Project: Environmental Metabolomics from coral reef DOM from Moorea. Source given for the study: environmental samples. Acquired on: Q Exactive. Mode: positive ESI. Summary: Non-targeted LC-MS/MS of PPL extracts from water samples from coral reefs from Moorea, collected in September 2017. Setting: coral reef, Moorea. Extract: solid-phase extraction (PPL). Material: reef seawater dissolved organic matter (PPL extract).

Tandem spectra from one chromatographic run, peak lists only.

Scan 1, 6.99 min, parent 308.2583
84.0810 [59]
86.0602 [74]
87.0443 [170]
98.0602 [161]
102.0551 [104]
104.0707 [686]
116.0708 [448]
166.1594 [57]
170.1178 [488]
172.1334 [449]
184.1335 [226]
238.1805 [397]
240.1962 [984]
308.2585 [1000]

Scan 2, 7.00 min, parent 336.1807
135.0807 [49]
199.1119 [105]
213.1275 [96]
239.1432 [63]
241.1227 [251]
255.1383 [367]
257.1540 [46]
259.0966 [81]
259.1330 [166]
273.1486 [103]
283.1328 [156]
301.1435 [1000]
319.1544 [842]
336.1832 [72]

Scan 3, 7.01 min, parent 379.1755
157.1015 [276]
241.1230 [353]
255.1384 [323]
273.1488 [277]
283.1330 [323]
287.1280 [293]
301.1435 [432]
315.1588 [349]
319.1551 [268]
329.1385 [281]
333.1697 [321]
343.1537 [339]
361.1650 [476]
379.1752 [1000]

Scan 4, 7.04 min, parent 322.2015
83.0493 [81]
87.0442 [150]
101.0598 [72]
112.1123 [49]
115.0755 [364]
121.0649 [141]
124.0758 [73]
133.0859 [53]
154.1228 [72]
159.0653 [54]
160.0688 [54]
220.1330 [52]
304.1907 [285]
322.2019 [1000]

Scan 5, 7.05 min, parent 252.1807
87.0442 [27]
89.0598 [30]
101.0962 [25]
103.0754 [76]
117.0547 [1000]
119.0703 [21]
179.0916 [113]
235.1543 [98]

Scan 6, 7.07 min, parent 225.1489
85.0650 [83]
95.0856 [94]
107.0856 [135]
109.1013 [1000]
119.0857 [74]
121.1013 [171]
131.0857 [74]
147.1170 [207]
149.0963 [277]
161.1327 [70]
165.1276 [121]
189.1276 [156]
207.1382 [180]
225.1488 [310]

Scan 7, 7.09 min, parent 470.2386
297.1482 [513]
325.1436 [607]
343.1541 [594]
357.1698 [858]
375.1407 [622]
375.1842 [920]
385.1656 [690]
389.1997 [609]
403.1810 [659]
417.1931 [898]
421.1457 [534]
421.1859 [807]
435.2092 [1000]
447.3486 [538]

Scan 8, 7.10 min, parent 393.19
145.1017 [375]
157.1014 [393]
199.1121 [358]
255.1378 [419]
269.1523 [444]
297.1485 [618]
301.1442 [397]
315.1591 [595]
329.1748 [492]
333.1698 [394]
357.1696 [379]
361.1670 [365]
375.1808 [624]
393.1919 [1000]

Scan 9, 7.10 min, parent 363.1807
119.0856 [245]
145.1016 [233]
157.1015 [210]
197.1324 [218]
243.1377 [260]
257.1545 [244]
267.1381 [251]
285.1486 [318]
299.1642 [411]
303.1593 [213]
317.1746 [343]
327.1600 [246]
345.1703 [563]
363.1800 [1000]

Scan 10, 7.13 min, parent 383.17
81.0701 [515]
99.0441 [696]
109.0650 [499]
121.1016 [546]
157.1013 [649]
159.0655 [1000]
160.0689 [607]
227.1076 [509]
245.1173 [614]
273.1135 [523]
287.1279 [557]
287.1640 [556]
305.1383 [634]
383.1654 [703]

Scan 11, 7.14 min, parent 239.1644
95.0856 [261]
97.0649 [329]
99.0805 [173]
109.1012 [154]
113.0597 [235]
119.0856 [204]
125.0598 [191]
137.0962 [240]
155.1067 [270]
175.1483 [157]
177.1275 [151]
193.1588 [1000]
221.1538 [771]
239.1642 [488]

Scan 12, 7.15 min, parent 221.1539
79.0545 [63]
95.0856 [75]
105.0700 [76]
109.1013 [64]
119.0857 [102]
123.0805 [116]
133.1013 [64]
137.0963 [86]
161.1327 [98]
175.1483 [75]
177.1275 [74]
193.1589 [1000]
203.1433 [61]
221.1539 [470]

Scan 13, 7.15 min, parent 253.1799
85.1014 [100]
99.0806 [128]
101.0599 [132]
113.0962 [118]
119.0857 [101]
123.0805 [127]
125.0598 [101]
129.0547 [134]
151.0755 [144]
177.1276 [186]
179.1432 [368]
193.1589 [278]
221.1540 [1000]
253.1790 [162]

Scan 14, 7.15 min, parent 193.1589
79.0545 [1000]
81.0701 [68]
91.0543 [87]
93.0700 [61]
95.0856 [99]
99.0805 [171]
105.0700 [143]
109.1013 [87]
119.0857 [196]
123.0806 [82]
133.1013 [131]
147.1169 [58]
175.1484 [341]
193.1589 [787]

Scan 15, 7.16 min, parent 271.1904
81.0701 [107]
85.1014 [234]
95.0856 [159]
97.0649 [150]
101.0599 [114]
111.0442 [106]
113.0598 [112]
113.0962 [319]
125.0598 [117]
129.0547 [251]
161.1326 [119]
193.1589 [732]
221.1539 [1000]
239.1644 [174]

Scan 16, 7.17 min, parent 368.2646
101.0598 [1000]
245.1534 [31]
255.1384 [30]
273.1492 [52]
287.1647 [62]
301.1437 [36]
305.1387 [37]
305.1751 [71]
315.1597 [61]
319.1546 [47]
333.1332 [32]
333.1703 [149]
351.1436 [44]
351.1816 [120]

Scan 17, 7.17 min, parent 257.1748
79.0545 [214]
95.0856 [158]
97.0649 [212]
99.0805 [194]
113.0598 [168]
119.0856 [125]
125.0598 [112]
127.1118 [107]
137.0962 [130]
155.1067 [180]
175.1483 [219]
193.1589 [1000]
221.1539 [720]
239.1643 [291]

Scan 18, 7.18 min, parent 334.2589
126.0219 [696]
135.0443 [958]
136.0477 [616]
219.1750 [924]
221.1540 [977]
225.1125 [477]
239.1646 [857]
253.1059 [1000]
274.1466 [510]
288.1651 [518]
302.1411 [514]
316.1586 [905]
317.1383 [668]
317.1751 [629]

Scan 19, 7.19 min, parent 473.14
79.0536 [38]
86.0593 [97]
93.0701 [34]
98.0601 [39]
105.0700 [46]
119.0859 [38]
121.1013 [37]
147.1173 [33]
227.0894 [48]
232.1704 [38]
250.1805 [1000]
251.1885 [33]
252.1962 [167]
414.0698 [196]

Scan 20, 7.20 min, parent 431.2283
83.0493 [230]
85.0285 [51]
95.0856 [65]
101.0598 [301]
111.0441 [1000]
129.0546 [435]
141.0910 [50]
147.0652 [98]
169.0860 [334]
187.0966 [819]
227.1279 [295]
245.1384 [320]
373.1861 [192]
431.2278 [208]

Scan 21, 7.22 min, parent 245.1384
83.0494 [246]
101.0598 [448]
107.0856 [112]
111.0442 [1000]
121.1013 [191]
125.0962 [119]
129.0547 [567]
139.1119 [99]
147.0654 [133]
153.0912 [353]
169.0861 [205]
181.0863 [130]
187.0967 [286]
245.1380 [892]

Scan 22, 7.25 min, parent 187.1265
83.0857 [213]
88.0217 [1000]
105.0482 [41]
142.0686 [51]
187.1264 [500]

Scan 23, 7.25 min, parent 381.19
119.0858 [736]
145.1015 [683]
173.0963 [628]
187.1118 [721]
229.1230 [778]
243.1382 [851]
257.1540 [838]
271.1334 [643]
285.1487 [1000]
303.1594 [857]
317.1750 [661]
345.1704 [812]
363.1810 [933]
364.1837 [741]

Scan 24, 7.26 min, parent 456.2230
199.1114 [543]
287.1278 [500]
301.1432 [546]
329.1384 [688]
343.1545 [688]
361.1652 [854]
371.1487 [569]
375.1810 [604]
379.1765 [621]
389.1578 [859]
393.1948 [556]
403.1670 [515]
407.1721 [1000]
421.1850 [933]

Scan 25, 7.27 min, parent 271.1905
81.0702 [103]
83.0494 [79]
85.1014 [805]
95.0857 [173]
97.0650 [79]
111.0442 [435]
113.0962 [1000]
115.0755 [123]
127.0755 [227]
129.0548 [164]
155.1069 [451]
193.1590 [170]
221.1540 [422]
239.1643 [122]

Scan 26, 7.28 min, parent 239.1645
97.0649 [217]
105.0336 [404]
107.0856 [253]
119.0857 [327]
123.0806 [339]
133.1013 [375]
137.0963 [244]
161.0963 [425]
163.0755 [289]
179.1068 [1000]
193.1589 [429]
207.1020 [298]
221.1538 [486]
239.1639 [665]

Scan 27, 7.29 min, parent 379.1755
119.0856 [423]
157.1014 [426]
171.1170 [397]
199.1121 [478]
241.1230 [517]
255.1387 [502]
273.1490 [382]
283.1329 [481]
301.1437 [598]
315.1588 [530]
343.1535 [375]
347.1496 [403]
361.1624 [601]
379.1748 [1000]

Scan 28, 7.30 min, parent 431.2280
83.0494 [204]
85.0286 [44]
95.0856 [54]
101.0599 [268]
111.0442 [1000]
129.0547 [321]
141.0910 [42]
147.0653 [65]
169.0862 [307]
187.0967 [828]
227.1281 [276]
245.1385 [269]
373.1862 [218]
431.2275 [207]

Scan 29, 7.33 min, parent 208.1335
79.0545 [18]
84.9599 [471]
100.0758 [87]
102.9704 [104]
117.0546 [19]
120.9809 [36]
125.9864 [70]
135.0442 [746]
143.9970 [190]
162.0078 [19]
208.1334 [1000]

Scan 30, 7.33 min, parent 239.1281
105.0337 [1000]
105.0700 [39]
119.0857 [53]
121.1013 [35]
123.0804 [34]
133.1013 [68]
161.0964 [61]
163.0756 [826]
179.1069 [133]
193.1587 [36]
207.1019 [101]
221.1171 [35]
221.1538 [61]
239.1253 [37]

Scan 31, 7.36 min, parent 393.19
157.1013 [213]
173.0964 [215]
227.1068 [211]
255.1380 [286]
269.1528 [283]
283.1331 [218]
297.1484 [318]
315.1589 [355]
329.1751 [256]
343.1545 [335]
357.1701 [249]
361.1648 [293]
375.1805 [491]
393.1924 [1000]

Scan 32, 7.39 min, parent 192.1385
91.0542 [28]
100.0758 [158]
119.0492 [744]
192.1384 [1000]

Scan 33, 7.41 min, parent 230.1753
81.0701 [40]
93.0700 [58]
95.0856 [41]
97.0649 [63]
107.0856 [71]
121.1013 [33]
135.1169 [335]
145.1013 [33]
152.1435 [179]
153.1275 [223]
163.1119 [68]
170.1541 [68]
180.1384 [54]
198.1490 [1000]

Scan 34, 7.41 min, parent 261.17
87.0442 [62]
101.0234 [83]
101.0598 [190]
111.1170 [298]
115.0391 [1000]
129.1275 [135]
133.0497 [131]

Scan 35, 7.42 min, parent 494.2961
95.0492 [542]
95.0855 [485]
109.0650 [480]
133.1012 [474]
135.0805 [454]
157.1017 [513]
372.2050 [494]
399.1806 [515]
427.1758 [486]
441.1851 [631]
445.1857 [674]
447.3464 [537]
459.1993 [1000]
477.2129 [614]

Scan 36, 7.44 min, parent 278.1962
101.0235 [23]
101.0599 [1000]
111.1170 [154]
115.0391 [385]
129.1275 [103]
133.0497 [115]
219.1751 [22]

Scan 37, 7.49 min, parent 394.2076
87.0442 [814]
101.0598 [547]
105.0547 [50]
119.0704 [512]
155.0704 [1000]
173.0810 [446]
187.0966 [151]
191.0915 [90]
205.1072 [415]
241.1071 [57]
259.1176 [187]
273.1328 [25]
291.1436 [156]

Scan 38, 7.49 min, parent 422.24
81.0701 [95]
95.0856 [105]
113.0962 [100]
121.1013 [125]
139.1119 [95]
147.1170 [69]
151.1120 [84]
165.1276 [100]
183.1382 [74]
277.2163 [1000]
295.2267 [266]
351.2536 [116]
369.2642 [287]
387.2746 [230]

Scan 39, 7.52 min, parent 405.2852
81.0701 [127]
93.0700 [114]
95.0856 [156]
107.0856 [88]
113.0962 [136]
121.1013 [154]
139.1118 [98]
151.1120 [110]
165.1278 [136]
277.2163 [1000]
295.2269 [261]
351.2539 [96]
369.2638 [130]
387.2731 [88]

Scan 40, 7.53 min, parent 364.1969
83.0493 [35]
101.0599 [85]
111.0442 [278]
115.0755 [39]
129.0548 [128]
143.0705 [60]
147.0654 [31]
161.0812 [40]
169.0863 [32]
187.0967 [1000]
201.1124 [535]

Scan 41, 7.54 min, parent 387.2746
81.0703 [595]
93.0701 [636]
95.0857 [627]
105.0700 [490]
107.0855 [492]
113.0961 [393]
119.0857 [441]
121.1012 [638]
133.1013 [508]
147.1172 [364]
157.1012 [492]
277.2165 [1000]
295.2262 [366]
369.1650 [412]

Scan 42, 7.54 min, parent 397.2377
119.0857 [108]
131.0857 [82]
133.1014 [69]
135.0806 [67]
145.1014 [119]
151.0756 [129]
157.1014 [67]
159.0806 [94]
161.0962 [68]
165.0914 [86]
171.1170 [189]
199.1118 [119]
217.1226 [86]
397.2383 [1000]

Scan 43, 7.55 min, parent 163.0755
105.0336 [1000]
105.0700 [62]
135.0443 [20]
163.0755 [341]

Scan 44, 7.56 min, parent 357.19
81.0702 [239]
88.0218 [237]
93.0701 [237]
105.0484 [335]
105.0699 [220]
107.0858 [277]
109.0648 [378]
123.0803 [213]
171.1173 [222]
173.0964 [215]
217.1226 [222]
235.1320 [245]
322.1721 [230]
357.1848 [1000]

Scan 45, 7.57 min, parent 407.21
95.0859 [333]
107.0857 [364]
109.0648 [382]
119.0857 [431]
145.1015 [381]
171.1166 [336]
255.1379 [336]
269.1537 [402]
283.1329 [334]
329.1753 [431]
343.1910 [346]
357.1715 [350]
371.1854 [409]
407.2088 [1000]

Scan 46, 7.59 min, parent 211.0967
91.0543 [41]
93.0700 [124]
95.0493 [27]
103.0543 [27]
105.0701 [21]
117.0548 [1000]
121.0649 [514]
133.0649 [87]
133.1013 [20]
151.0756 [226]
151.1116 [31]
179.1069 [33]

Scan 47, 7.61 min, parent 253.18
95.0856 [144]
99.0805 [269]
105.0700 [143]
119.0857 [282]
123.0806 [164]
133.1013 [186]
137.0962 [149]
159.1171 [328]
173.1327 [263]
177.1276 [722]
193.1590 [478]
199.1483 [150]
221.1539 [1000]
253.1787 [270]

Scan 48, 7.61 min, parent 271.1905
81.0701 [314]
85.1014 [619]
95.0857 [292]
99.0806 [205]
111.0442 [352]
113.0962 [811]
127.0755 [174]
129.0548 [165]
141.0911 [151]
155.1069 [318]
177.1276 [311]
193.1589 [538]
221.1539 [1000]
239.1644 [148]

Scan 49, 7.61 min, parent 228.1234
81.0702 [20]
83.0859 [20]
93.0702 [38]
95.0856 [42]
109.1013 [31]
117.0548 [1000]
121.0649 [179]
133.0650 [48]
151.0756 [255]
211.0966 [113]
214.1160 [23]

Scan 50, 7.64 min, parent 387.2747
79.0545 [180]
81.0701 [298]
85.1014 [312]
93.0700 [330]
95.0857 [400]
107.0856 [204]
113.0962 [434]
121.1013 [356]
139.1119 [285]
149.0963 [177]
165.1275 [224]
185.1174 [170]
277.2163 [1000]
295.2264 [462]

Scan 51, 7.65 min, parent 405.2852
81.0701 [196]
85.1013 [155]
93.0701 [157]
95.0857 [216]
107.0857 [128]
113.0962 [236]
119.0858 [109]
121.1014 [171]
139.1118 [112]
147.1171 [115]
165.1276 [282]
277.2163 [1000]
295.2267 [405]
369.2632 [138]

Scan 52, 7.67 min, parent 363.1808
95.0857 [270]
145.1012 [258]
157.1015 [273]
211.1129 [259]
225.1278 [268]
243.1378 [333]
257.1542 [310]
271.1329 [255]
271.1674 [279]
285.1487 [434]
299.1644 [349]
317.1755 [289]
345.1702 [544]
363.1801 [1000]

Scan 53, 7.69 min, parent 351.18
145.1016 [393]
157.1013 [391]
171.1169 [337]
213.1273 [344]
245.1539 [439]
255.1387 [387]
273.1489 [557]
287.1645 [379]
305.1747 [338]
315.1582 [361]
319.1542 [338]
333.1690 [580]
333.2069 [415]
351.1792 [1000]

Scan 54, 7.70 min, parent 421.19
81.0702 [758]
95.0860 [689]
119.0857 [901]
121.0650 [767]
121.1016 [721]
135.0808 [684]
157.1016 [737]
159.1175 [662]
187.1114 [642]
241.1228 [728]
311.1632 [648]
343.1536 [807]
389.1552 [775]
403.1676 [1000]

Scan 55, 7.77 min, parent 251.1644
107.0858 [264]
121.1012 [253]
131.0858 [282]
133.1014 [239]
145.1013 [385]
159.1172 [280]
173.0965 [274]
177.0913 [341]
187.1485 [258]
191.1073 [429]
191.1435 [780]
233.1183 [239]
233.1537 [411]
251.1643 [1000]

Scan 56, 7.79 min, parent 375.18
95.0856 [146]
107.0859 [168]
119.0859 [158]
123.0807 [137]
157.1017 [151]
169.1017 [139]
213.1281 [145]
255.1385 [135]
269.1538 [146]
297.1480 [153]
311.1647 [161]
329.1754 [169]
357.1708 [217]
375.1795 [1000]

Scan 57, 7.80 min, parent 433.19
93.0701 [824]
95.0494 [674]
119.0857 [1000]
121.1013 [623]
123.0806 [604]
131.0856 [595]
133.1015 [791]
157.1020 [688]
159.0808 [665]
161.0966 [623]
171.1172 [610]
173.0966 [606]
242.1909 [595]
355.1528 [630]

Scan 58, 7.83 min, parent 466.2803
84.0447 [105]
85.0651 [30]
102.0552 [172]
119.0856 [32]
124.0760 [78]
125.0598 [39]
128.0708 [29]
142.0865 [95]
222.1496 [45]
234.1493 [103]
313.1548 [32]
431.2060 [34]
448.2704 [1000]
466.2817 [684]

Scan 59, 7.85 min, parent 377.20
107.0857 [351]
119.0859 [324]
121.1013 [275]
135.0809 [286]
281.1537 [282]
285.1492 [271]
299.1646 [657]
313.1799 [292]
317.1751 [331]
327.1591 [278]
341.1754 [334]
345.1704 [268]
359.1862 [489]
377.1962 [1000]

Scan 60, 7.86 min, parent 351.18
107.0856 [474]
145.1015 [490]
159.1171 [483]
171.1172 [630]
213.1275 [481]
227.1433 [515]
231.1384 [514]
273.1489 [818]
287.1648 [559]
291.1593 [498]
315.1591 [477]
319.1541 [492]
333.1694 [865]
351.1793 [1000]

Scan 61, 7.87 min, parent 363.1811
83.0495 [242]
135.0804 [215]
157.1011 [235]
225.1283 [265]
257.1541 [264]
271.1342 [234]
285.1487 [332]
299.1638 [297]
303.1591 [253]
317.1754 [256]
327.1590 [240]
331.1542 [232]
345.1696 [416]
363.1795 [1000]

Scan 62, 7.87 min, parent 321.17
119.0858 [284]
173.0966 [304]
187.1118 [301]
201.1278 [303]
229.1228 [356]
243.1383 [457]
257.1544 [390]
261.1490 [313]
275.1644 [411]
285.1490 [313]
289.1439 [305]
303.1593 [696]
304.1627 [507]
321.1697 [1000]

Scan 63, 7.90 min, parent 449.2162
95.0859 [861]
107.0856 [671]
109.0650 [1000]
119.0858 [713]
121.1016 [766]
123.0807 [650]
133.1013 [866]
149.0965 [658]
177.0917 [652]
183.1172 [657]
311.1648 [697]
371.1866 [719]
399.1818 [792]
431.2100 [908]

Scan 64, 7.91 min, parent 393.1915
81.0703 [360]
95.0858 [349]
121.1013 [343]
133.1013 [350]
255.1386 [527]
269.1540 [446]
297.1488 [341]
315.1591 [547]
329.1751 [386]
343.1552 [345]
347.1860 [653]
361.1650 [405]
375.1794 [692]
393.1892 [1000]

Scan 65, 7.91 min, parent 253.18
95.0856 [103]
99.0806 [281]
105.0700 [91]
119.0857 [177]
123.0806 [147]
133.1013 [92]
137.0963 [132]
175.1484 [112]
177.1276 [720]
179.1432 [82]
193.1589 [510]
207.1382 [106]
221.1540 [1000]
253.1795 [142]

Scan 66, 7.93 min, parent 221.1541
79.0545 [121]
95.0857 [127]
99.0806 [216]
105.0700 [110]
119.0857 [171]
123.0806 [157]
133.1014 [139]
137.0963 [117]
161.0964 [170]
161.1327 [114]
175.1484 [118]
177.1277 [1000]
193.1590 [742]
221.1539 [741]

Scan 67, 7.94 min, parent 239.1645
95.0857 [298]
119.0858 [455]
123.0807 [247]
133.1014 [347]
137.0964 [294]
163.1121 [658]
165.0915 [286]
177.1278 [276]
179.1070 [799]
193.1591 [821]
203.1433 [304]
207.1022 [380]
221.1541 [1000]
239.1649 [741]

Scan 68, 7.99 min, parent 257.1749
95.0856 [60]
97.0649 [240]
109.1013 [62]
113.0598 [183]
119.0857 [60]
123.0806 [69]
125.0599 [126]
127.1119 [108]
161.1327 [110]
179.1432 [49]
193.1589 [1000]
197.1537 [70]
221.1540 [615]
239.1644 [248]

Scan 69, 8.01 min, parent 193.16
91.0543 [25]
100.0759 [55]
101.0792 [37]
119.0494 [562]
119.0857 [28]
120.0527 [1000]
133.1013 [35]
175.1484 [23]

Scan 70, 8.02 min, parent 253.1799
95.0857 [126]
97.0286 [417]
99.0806 [124]
119.0857 [142]
123.0807 [449]
129.0549 [139]
133.1014 [117]
151.0757 [874]
177.1277 [251]
179.1433 [176]
193.1590 [255]
221.1204 [177]
221.1540 [1000]
253.1793 [128]

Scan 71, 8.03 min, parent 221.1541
105.0701 [321]
113.0599 [348]
119.0858 [464]
123.0807 [215]
133.1014 [361]
147.1170 [213]
161.0964 [325]
161.1328 [370]
165.0914 [396]
175.1485 [378]
177.1277 [251]
193.1591 [896]
203.1435 [291]
221.1539 [1000]

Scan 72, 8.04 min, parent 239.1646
93.0701 [294]
95.0857 [349]
105.0338 [341]
107.0857 [298]
119.0857 [457]
133.1015 [549]
161.0964 [412]
163.0757 [310]
165.0915 [315]
179.1069 [390]
193.1590 [753]
207.1025 [322]
221.1540 [1000]
239.1654 [610]

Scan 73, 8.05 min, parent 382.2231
125.0583 [67]
139.0757 [70]
147.1171 [81]
195.1370 [77]
217.1228 [74]
255.1749 [67]
273.1851 [190]
283.1691 [78]
291.1953 [170]
301.1798 [249]
319.1900 [180]
329.1746 [72]
347.1862 [1000]
365.1971 [535]

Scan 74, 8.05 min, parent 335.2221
95.0857 [253]
159.1172 [211]
167.0706 [186]
171.1171 [240]
173.1328 [364]
199.1484 [204]
205.1227 [305]
217.1229 [259]
219.1384 [301]
243.1382 [450]
299.2003 [425]
305.2112 [564]
317.2110 [1000]
335.2214 [467]

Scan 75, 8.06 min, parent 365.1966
107.0857 [420]
119.0857 [413]
171.1172 [395]
199.1127 [365]
217.1225 [381]
269.1538 [399]
273.1852 [448]
287.1648 [462]
301.1798 [675]
315.1593 [366]
319.1912 [423]
329.1751 [434]
347.1862 [1000]
365.1958 [551]

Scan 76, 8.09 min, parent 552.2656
87.0443 [306]
105.0548 [64]
155.0705 [1000]
173.0812 [225]
191.0918 [120]
241.1073 [121]
259.1179 [266]
277.1286 [91]
345.1550 [129]
363.1653 [59]
431.1911 [21]

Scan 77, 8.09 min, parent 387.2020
83.0494 [198]
95.0857 [38]
97.0649 [70]
111.0442 [905]
115.0755 [191]
129.0548 [350]
141.0912 [30]
143.0705 [181]
161.0811 [122]
169.0862 [230]
187.0968 [34]
201.1124 [1000]
227.1280 [144]
387.2032 [208]

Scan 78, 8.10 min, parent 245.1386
83.0494 [244]
85.0286 [51]
93.0700 [37]
95.0857 [99]
101.0599 [451]
111.0442 [1000]
123.0806 [52]
129.0548 [569]
141.0912 [48]
147.0654 [149]
163.0756 [47]
169.0863 [193]
187.0970 [288]
245.1384 [717]

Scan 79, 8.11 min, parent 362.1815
87.0443 [135]
155.0706 [1000]
173.0813 [104]
241.1074 [117]
259.1179 [160]
345.1552 [176]

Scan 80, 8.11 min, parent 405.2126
83.0494 [83]
97.0649 [37]
101.0599 [86]
111.0442 [568]
115.0755 [112]
129.0548 [240]
143.0705 [122]
161.0811 [71]
169.0862 [136]
187.0967 [133]
201.1124 [1000]
227.1274 [41]
245.1386 [469]
387.2031 [90]

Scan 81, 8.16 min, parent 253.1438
109.0651 [238]
119.0858 [273]
133.1015 [291]
147.1172 [235]
151.0757 [247]
175.1121 [339]
179.0706 [355]
193.0862 [315]
193.1229 [442]
197.0813 [500]
207.1384 [861]
221.1183 [431]
221.1536 [408]
253.1441 [1000]

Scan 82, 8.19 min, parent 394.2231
93.0699 [72]
107.0856 [145]
121.1014 [143]
253.1593 [89]
281.1540 [154]
295.1694 [79]
297.1496 [89]
299.1642 [1000]
313.1798 [123]
317.1747 [223]
331.1910 [89]
341.1753 [320]
359.1861 [287]
377.1972 [530]

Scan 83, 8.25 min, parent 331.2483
81.0701 [263]
85.1014 [559]
93.0701 [290]
95.0857 [399]
107.0857 [252]
113.0963 [805]
121.1014 [403]
139.1121 [296]
147.1171 [231]
149.0965 [227]
165.1279 [261]
185.1176 [379]
277.2158 [757]
295.2262 [1000]

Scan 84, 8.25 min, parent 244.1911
81.0701 [73]
83.0858 [86]
93.0700 [70]
97.0649 [41]
107.0857 [60]
121.1014 [43]
149.1327 [302]
159.1171 [59]
166.1593 [227]
167.1433 [144]
177.1276 [43]
184.1699 [53]
194.1542 [49]
212.1648 [1000]

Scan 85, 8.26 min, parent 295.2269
95.0858 [208]
107.0857 [182]
121.0287 [278]
133.1015 [227]
135.0807 [200]
147.1173 [182]
161.0961 [218]
175.1120 [258]
203.1069 [236]
217.1228 [228]
235.1331 [261]
263.0920 [174]
263.1286 [187]
295.2248 [1000]

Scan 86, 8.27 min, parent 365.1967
95.0856 [492]
107.0857 [580]
109.0648 [489]
133.1015 [482]
157.1012 [496]
171.1174 [547]
173.0959 [526]
199.1121 [523]
287.1640 [664]
301.1798 [638]
315.1591 [564]
329.1743 [585]
347.1856 [952]
365.1964 [1000]

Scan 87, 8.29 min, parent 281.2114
93.0701 [144]
95.0857 [144]
99.0806 [282]
107.0857 [110]
119.0858 [120]
133.1014 [193]
135.1171 [153]
137.0965 [116]
151.1121 [1000]
165.1277 [118]
177.1277 [124]
195.1381 [107]
249.1854 [505]
281.2101 [904]

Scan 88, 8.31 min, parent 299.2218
83.0858 [859]
85.1014 [512]
95.0857 [576]
99.0806 [465]
107.0857 [650]
111.0807 [818]
113.0964 [657]
119.0858 [499]
139.0756 [695]
151.1122 [930]
155.1070 [729]
203.1799 [588]
249.1853 [1000]
281.2118 [669]

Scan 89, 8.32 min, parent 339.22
107.0858 [829]
119.0856 [887]
121.1016 [1000]
133.1014 [778]
145.1013 [761]
159.1174 [919]
201.1284 [840]
229.1228 [853]
243.1390 [812]
247.1327 [764]
261.1488 [895]
289.1433 [754]
303.1592 [805]
321.1701 [786]

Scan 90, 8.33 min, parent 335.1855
119.0857 [311]
145.1014 [275]
159.1171 [367]
173.0962 [329]
197.1331 [312]
229.1233 [279]
243.1387 [303]
257.1538 [381]
271.1695 [330]
275.1639 [271]
289.1803 [299]
303.1595 [468]
317.1750 [558]
335.1849 [1000]

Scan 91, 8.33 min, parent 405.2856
81.0702 [165]
85.1014 [163]
93.0701 [132]
95.0857 [239]
113.0962 [232]
121.1014 [186]
139.1119 [157]
147.1170 [127]
165.1277 [284]
259.1542 [121]
277.2163 [1000]
295.2269 [247]
351.2538 [135]
369.2643 [224]
